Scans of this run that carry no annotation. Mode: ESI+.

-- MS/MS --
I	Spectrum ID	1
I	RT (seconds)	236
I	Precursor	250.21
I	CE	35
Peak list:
100.99	63
114.95	346
115.94	26
116.97	132
133.13	21
135.06	11
173.00	999
174.01	90
174.95	83
190.96	11
230.93	72
232.26	10

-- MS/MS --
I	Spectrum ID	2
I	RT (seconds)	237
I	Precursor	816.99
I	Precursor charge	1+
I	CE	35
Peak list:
242.06	69
244.10	53
259.94	24
342.05	27
343.99	119
345.88	152
347.10	21
348.00	49
437.92	603
438.91	73
439.94	999
440.94	196
442.04	358
443.06	44
444.11	42
455.52	44
457.12	64
457.81	50
458.71	27
459.61	28
531.96	45
534.00	163
535.06	35
536.00	53
617.12	29
618.06	20
619.05	68
621.11	39

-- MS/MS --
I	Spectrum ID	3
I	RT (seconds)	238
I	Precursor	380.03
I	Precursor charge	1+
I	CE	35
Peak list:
309.94	234
310.95	406
311.95	999
313.00	120

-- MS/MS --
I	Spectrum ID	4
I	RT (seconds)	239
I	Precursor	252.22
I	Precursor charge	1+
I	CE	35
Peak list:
173.99	17
175.06	21
197.14	15
207.09	999
208.05	103
235.04	13

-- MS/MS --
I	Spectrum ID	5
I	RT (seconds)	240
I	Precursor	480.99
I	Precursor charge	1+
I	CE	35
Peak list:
437.94	303
439.09	160
439.96	999
441.00	172
455.49	49
456.69	40
457.59	133
458.69	31

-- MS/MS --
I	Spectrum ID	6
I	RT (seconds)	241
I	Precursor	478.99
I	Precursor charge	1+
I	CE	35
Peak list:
437.97	999
438.97	150
454.79	29
455.58	142
456.68	22

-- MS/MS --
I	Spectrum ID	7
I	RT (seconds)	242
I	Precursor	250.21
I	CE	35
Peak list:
101.04	47
115.02	340
115.97	24
117.01	110
132.92	18
173.01	999
174.03	130
175.00	75
191.13	10
230.95	79

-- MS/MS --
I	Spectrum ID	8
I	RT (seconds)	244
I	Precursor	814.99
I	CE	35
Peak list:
242.22	111
244.11	41
342.07	33
343.97	172
345.05	42
346.01	151
348.06	43
402.05	20
437.97	928
438.93	125
439.97	999
441.02	121
441.97	153
454.91	31
455.71	77
457.29	119
458.24	19
459.53	48
531.91	153
533.06	22
534.00	163
534.94	23
536.09	37
617.09	67
619.06	59
681.14	30
737.73	28
738.85	22

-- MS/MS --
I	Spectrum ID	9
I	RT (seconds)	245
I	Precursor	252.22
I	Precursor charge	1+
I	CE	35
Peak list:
117.09	10
174.43	21
175.11	23
195.18	17
197.19	12
207.12	999
208.13	94
209.95	14
211.01	15

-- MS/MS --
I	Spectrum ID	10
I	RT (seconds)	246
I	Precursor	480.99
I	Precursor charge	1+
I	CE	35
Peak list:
437.97	170
438.95	125
439.94	999
440.97	182
455.71	36
456.75	37
457.53	146
458.63	20

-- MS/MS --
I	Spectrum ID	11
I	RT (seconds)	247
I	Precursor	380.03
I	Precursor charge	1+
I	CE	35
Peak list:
310.02	215
310.96	418
311.95	999
313.04	124
345.23	12

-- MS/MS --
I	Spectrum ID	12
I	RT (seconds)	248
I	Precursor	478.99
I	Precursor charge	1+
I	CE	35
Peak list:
437.92	999
438.93	167
454.92	35
455.61	130
456.73	19

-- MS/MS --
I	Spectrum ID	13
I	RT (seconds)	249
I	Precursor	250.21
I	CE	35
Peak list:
101.04	55
115.00	301
115.96	20
117.05	99
132.94	14
173.07	999
174.08	85
174.95	73
209.10	11
230.95	58

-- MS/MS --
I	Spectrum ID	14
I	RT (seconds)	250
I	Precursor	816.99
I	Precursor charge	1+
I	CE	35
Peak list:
242.11	62
244.06	40
342.07	21
343.29	18
344.01	104
345.97	197
346.98	21
348.15	56
437.94	495
438.98	106
439.96	999
440.93	164
441.97	384
443.05	39
444.03	34
455.47	48
456.37	26
457.45	137
459.43	61
531.95	62
533.43	66
534.07	125
535.13	27
535.92	36
617.10	20
619.09	79
621.08	43
722.80	18

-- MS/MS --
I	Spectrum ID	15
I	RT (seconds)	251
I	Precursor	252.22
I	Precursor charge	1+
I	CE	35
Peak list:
115.14	13
173.25	13
175.05	21
195.21	15
207.06	999
208.20	102
211.14	11
232.29	12
233.05	10
235.19	11

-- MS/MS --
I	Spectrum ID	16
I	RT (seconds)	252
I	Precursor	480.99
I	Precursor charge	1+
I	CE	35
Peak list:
438.04	160
438.95	114
439.99	999
441.01	163
455.54	32
456.56	30
457.49	141
458.72	17

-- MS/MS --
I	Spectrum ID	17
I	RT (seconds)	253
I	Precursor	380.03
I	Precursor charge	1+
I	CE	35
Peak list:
309.95	169
311.02	391
311.98	999
313.00	139
345.15	14

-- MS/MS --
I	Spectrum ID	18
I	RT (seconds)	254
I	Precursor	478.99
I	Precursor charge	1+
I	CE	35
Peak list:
437.97	999
439.01	159
454.57	16
455.58	165

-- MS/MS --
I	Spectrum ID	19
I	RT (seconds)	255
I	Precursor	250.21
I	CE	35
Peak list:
101.06	68
114.94	283
116.15	31
117.06	106
173.03	999
174.08	87
175.00	69
208.85	11
230.94	62

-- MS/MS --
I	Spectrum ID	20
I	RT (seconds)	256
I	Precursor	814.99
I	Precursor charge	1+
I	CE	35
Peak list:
242.14	121
243.91	62
308.14	27
342.02	45
343.93	204
344.92	26
346.05	153
348.06	24
437.97	999
438.96	131
440.00	915
440.94	92
441.94	207
455.17	43
455.83	72
457.58	91
459.53	31
532.01	151
533.14	36
533.94	118
534.92	29
535.82	26
617.26	88
618.49	41
619.21	33
621.16	25
738.64	40
804.43	50

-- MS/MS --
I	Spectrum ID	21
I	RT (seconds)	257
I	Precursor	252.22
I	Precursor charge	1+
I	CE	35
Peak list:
173.06	11
174.17	15
175.09	23
195.14	15
197.11	11
207.09	999
208.15	123
233.24	11
234.82	17

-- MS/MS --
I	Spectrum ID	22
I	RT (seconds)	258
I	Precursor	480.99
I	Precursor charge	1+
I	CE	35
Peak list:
437.97	248
439.21	216
440.02	999
440.96	192
455.57	33
456.75	43
457.54	154
458.55	30

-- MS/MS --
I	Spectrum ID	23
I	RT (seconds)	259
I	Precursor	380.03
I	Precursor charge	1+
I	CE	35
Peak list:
309.95	190
310.96	389
311.93	999
312.95	125

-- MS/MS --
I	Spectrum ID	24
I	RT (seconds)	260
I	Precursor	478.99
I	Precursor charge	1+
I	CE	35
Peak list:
437.97	999
439.05	157
454.58	11
455.45	162
456.58	16

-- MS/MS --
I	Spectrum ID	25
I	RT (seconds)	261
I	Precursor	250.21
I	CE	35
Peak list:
101.00	51
114.99	286
116.06	27
117.11	101
133.09	21
173.00	999
174.05	109
175.00	78
191.11	14
230.88	49

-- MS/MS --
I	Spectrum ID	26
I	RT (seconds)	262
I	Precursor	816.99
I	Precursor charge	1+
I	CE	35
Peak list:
242.17	58
244.14	27
342.08	44
343.99	122
345.00	28
345.94	179
348.06	66
437.99	446
438.98	88
440.01	999
441.11	205
441.98	383
443.09	31
444.01	35
455.32	44
456.55	22
457.47	123
458.99	25
532.00	55
533.32	40
534.05	151
535.04	40
535.84	43
617.16	28
618.93	78
621.25	20
722.25	24
724.73	18

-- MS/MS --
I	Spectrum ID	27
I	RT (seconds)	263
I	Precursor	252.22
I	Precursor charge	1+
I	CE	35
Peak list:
174.14	11
175.13	30
195.31	14
197.12	19
207.05	999
208.16	135

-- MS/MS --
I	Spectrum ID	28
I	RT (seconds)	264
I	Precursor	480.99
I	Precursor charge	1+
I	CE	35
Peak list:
438.02	111
438.99	122
439.97	999
441.05	144
455.38	21
456.61	25
457.49	138
458.63	21

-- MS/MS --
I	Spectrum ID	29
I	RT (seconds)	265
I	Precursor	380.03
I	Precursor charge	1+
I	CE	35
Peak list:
309.96	209
310.99	424
311.96	999
312.98	117

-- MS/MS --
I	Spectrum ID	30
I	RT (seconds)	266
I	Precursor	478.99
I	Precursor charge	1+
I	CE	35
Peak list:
437.97	999
439.06	172
454.88	29
455.57	134
456.60	16

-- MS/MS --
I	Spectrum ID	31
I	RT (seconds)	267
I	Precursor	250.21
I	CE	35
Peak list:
101.01	68
114.96	363
116.01	31
117.04	123
133.12	26
135.05	18
172.99	999
174.07	109
175.05	74
176.19	11
209.00	12
231.00	52

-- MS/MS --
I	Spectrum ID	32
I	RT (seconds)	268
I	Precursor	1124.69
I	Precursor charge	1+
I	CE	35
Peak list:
863.48	17
864.58	11
898.50	18
899.42	10
994.51	76
995.63	33
996.68	18
1037.60	25
1038.64	21
1061.72	17
1065.60	999
1066.60	624
1067.62	218
1068.61	37
1095.70	34
1096.81	22
1105.67	216
1106.66	151
1107.66	53
1108.74	18

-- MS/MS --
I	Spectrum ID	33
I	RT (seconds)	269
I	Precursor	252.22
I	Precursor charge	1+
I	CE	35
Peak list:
173.22	13
174.26	16
175.15	23
195.12	16
207.09	999
208.16	95

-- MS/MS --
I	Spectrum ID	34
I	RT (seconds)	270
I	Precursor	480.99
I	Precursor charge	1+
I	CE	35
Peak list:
437.93	147
439.08	180
439.96	999
441.01	148
455.49	30
456.65	38
457.57	149
458.57	23

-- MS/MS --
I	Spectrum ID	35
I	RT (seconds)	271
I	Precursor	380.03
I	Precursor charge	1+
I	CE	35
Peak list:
309.99	329
311.00	445
312.00	999
312.97	127

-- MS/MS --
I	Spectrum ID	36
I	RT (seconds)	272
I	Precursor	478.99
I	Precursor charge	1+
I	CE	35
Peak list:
437.98	999
438.99	153
454.70	14
455.57	141
456.55	21

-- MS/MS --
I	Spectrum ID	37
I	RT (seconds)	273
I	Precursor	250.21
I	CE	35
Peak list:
100.99	68
114.98	315
115.99	24
117.01	98
133.10	12
172.98	999
174.02	130
175.05	75
191.10	15
230.94	49
231.82	10

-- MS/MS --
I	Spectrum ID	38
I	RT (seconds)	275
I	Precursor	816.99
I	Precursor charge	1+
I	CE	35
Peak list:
242.06	87
243.94	61
343.98	78
345.94	164
347.05	28
347.95	74
403.97	21
437.98	445
439.08	109
439.94	999
440.96	200
441.92	408
443.04	50
444.00	42
455.75	59
457.11	43
457.71	67
459.04	40
532.01	75
533.01	21
533.98	128
534.98	28
536.04	61
617.07	28
618.14	20
619.12	59
621.08	30
680.10	19

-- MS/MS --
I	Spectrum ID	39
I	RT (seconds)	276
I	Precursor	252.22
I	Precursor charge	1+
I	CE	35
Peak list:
175.15	31
195.15	16
207.08	999
208.18	103

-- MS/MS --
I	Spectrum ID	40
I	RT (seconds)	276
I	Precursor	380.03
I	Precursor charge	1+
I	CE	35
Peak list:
309.96	186
310.98	412
311.90	999
312.96	122

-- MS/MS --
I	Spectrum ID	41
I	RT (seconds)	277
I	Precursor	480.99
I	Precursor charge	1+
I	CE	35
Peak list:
437.98	281
439.17	166
440.02	999
441.06	184
454.90	12
455.63	45
456.80	40
457.55	125
458.59	18

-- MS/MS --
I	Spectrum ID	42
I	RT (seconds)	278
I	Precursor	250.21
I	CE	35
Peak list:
101.06	57
114.96	353
115.97	21
116.97	112
133.12	19
135.12	17
173.02	999
174.01	118
174.98	90
231.12	68

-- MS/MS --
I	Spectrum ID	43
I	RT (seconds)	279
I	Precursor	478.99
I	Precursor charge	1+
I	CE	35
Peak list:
437.97	999
438.96	156
455.44	160
456.54	24

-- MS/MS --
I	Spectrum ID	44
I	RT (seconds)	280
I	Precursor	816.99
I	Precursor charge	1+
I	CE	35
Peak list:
242.14	74
244.19	42
343.92	83
345.04	32
345.93	168
347.13	29
348.09	36
437.96	385
439.25	132
440.03	999
441.13	190
441.98	365
443.02	42
444.05	45
455.31	28
457.41	98
458.55	22
531.92	55
533.31	39
534.03	139
535.17	40
536.02	52
617.21	19
619.15	54
620.38	19
621.07	22
722.67	21
777.77	26

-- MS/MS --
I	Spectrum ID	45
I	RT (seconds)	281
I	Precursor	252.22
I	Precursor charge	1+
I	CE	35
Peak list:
174.20	13
175.14	31
196.95	15
205.06	11
207.12	999
208.16	99
209.94	14
231.24	14
232.22	14
233.20	12

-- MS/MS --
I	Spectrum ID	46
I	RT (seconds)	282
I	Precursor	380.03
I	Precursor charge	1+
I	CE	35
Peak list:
130.18	14
309.96	165
311.10	512
311.99	999
313.06	154
337.90	15
339.00	13

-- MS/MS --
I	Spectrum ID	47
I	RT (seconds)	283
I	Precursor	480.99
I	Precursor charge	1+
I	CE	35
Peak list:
437.94	160
439.12	198
439.93	999
440.95	183
455.47	30
456.65	36
457.52	158
458.55	32

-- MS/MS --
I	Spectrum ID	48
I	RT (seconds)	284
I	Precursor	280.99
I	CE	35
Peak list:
239.78	999
240.80	35
249.07	11
257.42	54

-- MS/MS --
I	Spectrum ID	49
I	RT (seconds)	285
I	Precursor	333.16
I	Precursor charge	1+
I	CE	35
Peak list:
229.13	32
287.10	999
288.11	146
290.88	14
291.79	27
292.96	11
304.71	102
305.78	13
312.80	37
321.09	13

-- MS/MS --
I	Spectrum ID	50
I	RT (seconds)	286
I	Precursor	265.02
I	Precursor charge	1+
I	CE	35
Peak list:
223.86	999
224.89	135
241.76	148
242.85	22

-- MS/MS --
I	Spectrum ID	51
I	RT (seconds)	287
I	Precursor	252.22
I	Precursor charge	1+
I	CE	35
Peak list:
145.10	12
175.12	22
207.05	999
208.19	102
210.07	11
211.16	20

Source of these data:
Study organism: Lotus japonicus
MS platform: LTQ-FT (Thermo Fisher Scientific)
Run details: tissue: stem; ecotype: B-129; organism: Lotus japonicus
Title: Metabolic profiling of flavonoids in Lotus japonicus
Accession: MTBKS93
